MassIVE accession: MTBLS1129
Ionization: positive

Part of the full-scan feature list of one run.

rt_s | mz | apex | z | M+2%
226 | 861.050 | 4.4e3 | - | -
226 | 861.445 | 3.2e3 | - | -
226 | 761.582 | 1.5e4 | 1 | -
226 | 853.458 | 1.4e4 | - | -
226 | 914.696 | 1.3e4 | - | -
226 | 853.658 | 1.2e4 | - | -
226 | 853.259 | 1.1e4 | 1 | -
226 | 913.691 | 1.1e4 | - | -
226 | 853.858 | 7.5e3 | - | -
226 | 892.993 | 7.4e3 | 2 | -
226 | 921.680 | 7.0e3 | - | -
226 | 921.881 | 6.8e3 | - | -
226 | 768.238 | 6.5e3 | 3 | -
226 | 768.070 | 5.7e3 | 3 | -
226 | 921.481 | 5.7e3 | 1 | -
226 | 922.081 | 4.7e3 | - | -
226 | 892.742 | 4.7e3 | 2 | -
226 | 860.847 | 4.4e3 | - | -
226 | 946.503 | 4.3e3 | - | -
226 | 717.709 | 4.0e3 | 3 | -
226 | 933.758 | 3.6e3 | 2 | -
226 | 711.219 | 3.4e3 | 3 | -
226 | 946.702 | 3.4e3 | - | -
226 | 717.543 | 3.2e3 | 3 | -
226 | 918.484 | 3.2e3 | - | -
226 | 918.688 | 3.1e3 | - | -
226 | 765.575 | 2.9e3 | 3 | -
226 | 788.753 | 2.8e3 | 3 | -
227 | 272.933 | 8.9e3 | - | -
227 | 922.283 | 3.3e3 | - | -
227 | 788.919 | 3.1e3 | 2 | -
227 | 653.358 | 3.0e3 | - | -
227 | 929.271 | 2.7e3 | - | -
227 | 399.264 | 3.1e3 | - | -
227 | 554.280 | 4.7e3 | 3 | -
227 | 929.481 | 3.1e3 | - | -
228 | 385.147 | 1.8e4 | 1 | -
228 | 686.573 | 9.2e3 | - | -
228 | 665.134 | 6.8e3 | - | -
228 | 664.935 | 6.7e3 | - | -
228 | 665.335 | 5.1e3 | - | -
228 | 686.372 | 5.0e3 | - | -
228 | 664.734 | 3.8e3 | 1 | -
228 | 831.167 | 3.6e3 | - | -
228 | 830.915 | 3.1e3 | 2 | -
228 | 858.464 | 2.8e3 | - | -
228 | 554.116 | 2.8e3 | - | -
228 | 686.773 | 9.6e3 | - | -
228 | 686.975 | 7.4e3 | - | -
228 | 572.314 | 6.4e3 | 3 | -
228 | 572.481 | 5.8e3 | - | -
228 | 554.447 | 5.2e3 | - | -
228 | 687.175 | 3.9e3 | - | -
228 | 858.214 | 3.7e3 | - | -
228 | 572.145 | 3.4e3 | - | -
228 | 827.850 | 4.7e3 | - | -
229 | 827.648 | 4.4e3 | - | -
229 | 828.049 | 3.7e3 | - | -
229 | 231.907 | 6.1e3 | - | -
229 | 398.762 | 6.0e3 | 2 | -
230 | 279.092 | 7.4e3 | - | -
230 | 844.050 | 5.0e3 | - | -
230 | 844.248 | 4.7e3 | - | -
230 | 844.450 | 4.4e3 | - | -
230 | 204.175 | 4.3e3 | - | -
230 | 676.799 | 4.1e3 | 2 | -
230 | 844.653 | 2.8e3 | - | -
230 | 315.179 | 4.1e3 | - | -
230 | 608.751 | 3.6e3 | 2 | -
230 | 974.765 | 3.1e3 | 3 | -
230 | 807.638 | 4.9e3 | - | -
230 | 807.437 | 4.8e3 | - | -
230 | 962.118 | 4.0e3 | 3 | -
230 | 807.837 | 3.9e3 | - | -
230 | 389.252 | 3.1e3 | - | -
231 | 282.903 | 3.6e3 | - | -
231 | 866.865 | 5.0e3 | - | -
231 | 778.424 | 3.0e3 | - | -
232 | 867.066 | 4.2e3 | - | -
232 | 866.666 | 4.1e3 | - | -
232 | 622.742 | 3.0e3 | - | -
232 | 759.571 | 1.0e4 | - | -
232 | 478.327 | 3.3e3 | - | -
233 | 282.907 | 3.7e3 | - | -
233 | 714.718 | 6.1e3 | 3 | -
234 | 231.910 | 5.8e3 | - | -
234 | 724.392 | 3.4e3 | - | -
234 | 724.643 | 2.8e3 | - | -
235 | 698.884 | 2.8e3 | - | -
236 | 784.582 | 5.0e3 | 1 | -
236 | 399.769 | 4.3e3 | - | -
236 | 699.129 | 3.4e3 | - | -
236 | 655.356 | 2.9e3 | - | -
236 | 760.581 | 1.4e4 | - | -
236 | 799.016 | 3.2e3 | - | -
236 | 782.565 | 8.2e3 | - | -
236 | 231.907 | 5.4e3 | - | -
236 | 772.751 | 3.3e3 | - | -
237 | 279.096 | 7.4e3 | - | -
237 | 236.999 | 2.9e3 | - | -
237 | 780.550 | 7.9e3 | 1 | -
237 | 785.584 | 3.7e3 | - | -
237 | 857.016 | 2.9e3 | - | -
238 | 808.582 | 3.4e3 | - | -
238 | 783.573 | 3.4e3 | - | -
238 | 994.864 | 2.8e3 | - | -
238 | 797.003 | 3.5e3 | - | -
239 | 282.903 | 3.6e3 | - | -
239 | 650.162 | 3.4e3 | - | -
239 | 661.168 | 3.8e3 | - | -
239 | 660.916 | 3.1e3 | - | -
239 | 810.600 | 3.1e3 | - | -
240 | 710.610 | 3.3e3 | - | -
240 | 786.599 | 6.6e3 | - | -
240 | 672.174 | 5.2e3 | - | -
240 | 671.923 | 3.6e3 | - | -
240 | 541.349 | 3.3e3 | - | -
240 | 890.889 | 2.9e3 | - | -
240 | 683.182 | 5.8e3 | 2 | -
240 | 682.930 | 4.9e3 | 2 | -
240 | 550.153 | 4.3e3 | - | -
240 | 549.952 | 3.3e3 | - | -
240 | 550.353 | 3.3e3 | - | -
240 | 684.169 | 3.1e3 | 2 | -
240 | 551.344 | 2.9e3 | - | -
241 | 347.230 | 2.0e4 | 1 | -
241 | 693.934 | 4.7e3 | 2 | -
241 | 684.422 | 3.5e3 | - | -
241 | 560.149 | 3.4e3 | - | -
241 | 904.896 | 3.3e3 | - | -
241 | 919.571 | 3.2e3 | - | -
241 | 559.748 | 3.1e3 | - | -
241 | 695.674 | 3.1e3 | - | -
241 | 237.002 | 2.8e3 | - | -
241 | 318.877 | 1.1e4 | - | -
241 | 694.187 | 6.5e3 | - | -
241 | 558.957 | 5.4e3 | - | -
241 | 559.947 | 4.1e3 | - | -
241 | 558.758 | 4.1e3 | - | -
241 | 695.428 | 3.4e3 | 2 | -
241 | 568.164 | 3.0e3 | - | -
242 | 567.763 | 8.2e3 | - | -
242 | 577.557 | 8.2e3 | 1 | -
242 | 576.769 | 7.7e3 | - | -
242 | 705.192 | 7.7e3 | - | -
242 | 568.755 | 7.0e3 | 1 | -
242 | 705.445 | 6.8e3 | - | -
242 | 567.963 | 5.6e3 | - | -
242 | 568.553 | 5.5e3 | - | -
242 | 577.756 | 5.5e3 | 1 | -
242 | 567.562 | 5.3e3 | - | -
242 | 706.430 | 4.8e3 | - | -
242 | 948.585 | 4.1e3 | 1 | 71
242 | 706.181 | 4.1e3 | 2 | -
242 | 949.255 | 4.0e3 | - | -
242 | 568.954 | 3.9e3 | - | -
242 | 797.109 | 3.1e3 | - | -
242 | 933.909 | 3.0e3 | 3 | -
242 | 705.694 | 2.9e3 | - | -
242 | 576.567 | 9.2e3 | - | -
242 | 716.198 | 8.2e3 | 2 | -
242 | 576.366 | 6.8e3 | - | -
242 | 577.357 | 6.1e3 | - | -
242 | 715.947 | 6.0e3 | 2 | -
242 | 717.441 | 5.1e3 | - | -
242 | 576.969 | 3.9e3 | - | -
242 | 717.188 | 3.4e3 | 2 | -
242 | 236.999 | 3.3e3 | - | -
242 | 585.375 | 1.2e4 | - | -
242 | 586.364 | 1.0e4 | 1 | -
242 | 727.205 | 9.0e3 | 2 | -
242 | 585.572 | 8.9e3 | - | -
242 | 585.172 | 8.3e3 | - | -
242 | 586.163 | 7.7e3 | - | -
242 | 586.564 | 6.4e3 | - | -
242 | 726.956 | 6.3e3 | 2 | -
242 | 728.442 | 5.8e3 | 1 | -
242 | 585.774 | 5.4e3 | - | -
242 | 963.258 | 4.4e3 | 3 | -
242 | 581.966 | 3.4e3 | - | -
243 | 594.178 | 1.4e4 | - | -
243 | 594.379 | 1.0e4 | - | -
243 | 593.977 | 9.3e3 | - | -
243 | 739.451 | 7.1e3 | - | -
243 | 737.959 | 7.0e3 | 2 | -
243 | 594.580 | 6.4e3 | - | -
243 | 739.196 | 4.8e3 | 2 | -
243 | 728.196 | 4.5e3 | 2 | -
243 | 979.922 | 4.0e3 | - | -
243 | 980.255 | 3.4e3 | - | -
243 | 587.159 | 3.3e3 | - | -
243 | 594.778 | 3.1e3 | - | -
243 | 965.579 | 2.8e3 | - | -
243 | 805.194 | 1.3e4 | 2 | -
243 | 595.168 | 1.2e4 | - | -
243 | 738.213 | 9.9e3 | 2 | -
243 | 594.968 | 9.0e3 | - | -
243 | 595.368 | 8.7e3 | 1 | -
243 | 595.568 | 4.5e3 | - | -
243 | 977.939 | 4.0e3 | 3 | -
